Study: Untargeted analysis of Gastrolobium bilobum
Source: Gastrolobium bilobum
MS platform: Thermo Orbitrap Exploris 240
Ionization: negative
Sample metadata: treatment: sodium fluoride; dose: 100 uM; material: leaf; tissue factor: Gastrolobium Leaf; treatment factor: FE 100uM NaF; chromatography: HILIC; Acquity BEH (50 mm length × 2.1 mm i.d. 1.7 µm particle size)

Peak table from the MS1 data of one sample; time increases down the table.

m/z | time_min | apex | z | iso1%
228.0878 | 1.56 | 1.0e5 | - | -
277.1557 | 1.56 | 6.2e4 | - | -
137.9867 | 1.56 | 5.7e4 | - | -
340.0777 | 1.56 | 2.7e5 | - | -
183.9919 | 1.56 | 2.2e5 | - | -
407.9915 | 1.56 | 5.5e4 | - | -
387.1661 | 1.57 | 1.3e5 | - | -
469.1118 | 1.57 | 9.5e4 | - | -
463.1331 | 1.57 | 1.3e5 | - | -
496.1305 | 1.57 | 1.0e5 | - | -
202.9289 | 1.57 | 7.4e4 | - | -
195.0510 | 1.57 | 7.3e4 | - | -
135.0320 | 1.57 | 6.8e4 | - | -
413.0032 | 1.57 | 5.8e4 | - | -
406.1483 | 1.57 | 1.4e5 | - | -
436.0799 | 1.57 | 1.0e5 | - | -
479.1406 | 1.57 | 8.2e4 | - | -
567.1693 | 1.57 | 7.9e4 | - | -
390.0260 | 1.57 | 5.6e4 | - | -
233.9299 | 1.57 | 5.8e5 | - | -
317.1118 | 1.57 | 4.4e5 | - | -
330.0689 | 1.57 | 4.0e5 | - | -
386.0832 | 1.57 | 3.6e5 | - | -
418.0206 | 1.57 | 2.9e5 | - | -
188.9415 | 1.57 | 2.5e5 | 1 | 20
303.0503 | 1.57 | 2.2e5 | 1 | 26
389.0420 | 1.57 | 1.1e5 | - | -
581.1646 | 1.57 | 1.0e5 | - | -
544.2049 | 1.57 | 1.0e5 | - | -
227.0578 | 1.57 | 9.6e4 | - | -
337.8434 | 1.57 | 8.3e4 | - | -
435.0958 | 1.57 | 7.7e4 | - | -
412.0341 | 1.57 | 7.5e4 | - | -
356.0516 | 1.57 | 7.4e4 | - | -
413.0186 | 1.57 | 6.3e4 | - | -
271.0871 | 1.58 | 4.6e5 | - | -
385.0992 | 1.58 | 4.2e5 | 1 | 18
540.1709 | 1.58 | 2.5e5 | 1 | 45
333.0987 | 1.58 | 2.1e5 | - | -
405.1641 | 1.58 | 1.9e5 | - | -
185.9474 | 1.58 | 1.4e5 | - | -
270.0836 | 1.58 | 1.4e5 | - | -
306.0797 | 1.58 | 1.3e5 | - | -
203.9368 | 1.58 | 1.1e5 | - | -
270.1030 | 1.58 | 1.0e5 | - | -
223.9086 | 1.58 | 8.4e4 | - | -
267.9528 | 1.58 | 8.4e4 | - | -
381.0662 | 1.58 | 7.9e4 | - | -
362.8754 | 1.58 | 7.5e4 | - | -
544.1829 | 1.58 | 6.1e4 | - | -
174.9263 | 1.58 | 5.6e4 | - | -
244.0827 | 1.58 | 5.5e4 | - | -
133.0506 | 1.58 | 5.6e5 | - | -
129.9364 | 1.58 | 2.0e5 | - | -
325.0780 | 1.58 | 1.4e5 | - | -
143.9520 | 1.58 | 9.6e4 | - | -
318.0959 | 1.58 | 7.4e4 | - | -
372.0155 | 1.58 | 5.9e4 | - | -
141.9365 | 1.58 | 5.7e4 | - | -
68.9957 | 1.58 | 1.4e5 | - | -
189.9402 | 1.58 | 8.5e4 | - | -
486.0081 | 1.58 | 7.2e4 | - | -
161.0091 | 1.58 | 1.5e5 | - | -
175.9418 | 1.58 | 1.1e5 | - | -
417.0140 | 1.58 | 6.9e4 | - | -
161.0455 | 1.58 | 6.7e4 | - | -
142.9445 | 1.58 | 5.8e4 | - | -
186.9341 | 1.59 | 1.3e5 | - | -
227.0546 | 1.59 | 8.3e4 | - | -
509.2238 | 1.59 | 5.8e4 | - | -
150.0422 | 1.59 | 4.1e5 | - | -
285.9085 | 1.59 | 1.0e5 | - | -
157.9314 | 1.59 | 9.0e4 | - | -
275.0776 | 1.59 | 8.3e4 | - | -
431.1194 | 1.59 | 6.6e4 | - | -
147.0663 | 1.59 | 1.7e5 | - | -
273.0746 | 1.59 | 1.5e5 | - | -
283.1036 | 1.59 | 1.3e5 | - | -
66.0098 | 1.59 | 9.8e4 | - | -
218.0295 | 1.59 | 8.0e4 | - | -
335.8910 | 1.59 | 1.9e5 | - | -
293.0490 | 1.59 | 1.4e5 | - | -
563.1613 | 1.59 | 9.7e4 | - | -
225.0615 | 1.59 | 8.4e4 | - | -
389.1817 | 1.60 | 1.4e5 | - | -
216.8769 | 1.60 | 8.0e4 | - | -
240.8708 | 1.60 | 6.8e4 | - | -
175.0248 | 1.60 | 9.5e4 | - | -
411.1062 | 1.60 | 7.7e4 | - | -
438.1254 | 1.60 | 7.2e4 | - | -
421.1352 | 1.60 | 5.8e4 | - | -
214.8799 | 1.60 | 2.6e5 | - | -
248.9218 | 1.60 | 1.6e5 | - | -
123.9021 | 1.60 | 1.1e5 | - | -
226.0124 | 1.60 | 8.2e4 | - | -
146.9234 | 1.60 | 6.0e4 | - | -
68.9958 | 1.60 | 1.5e5 | - | -
273.8912 | 1.60 | 1.3e5 | - | -
245.9843 | 1.60 | 1.2e5 | - | -
230.9407 | 1.60 | 8.3e4 | - | -
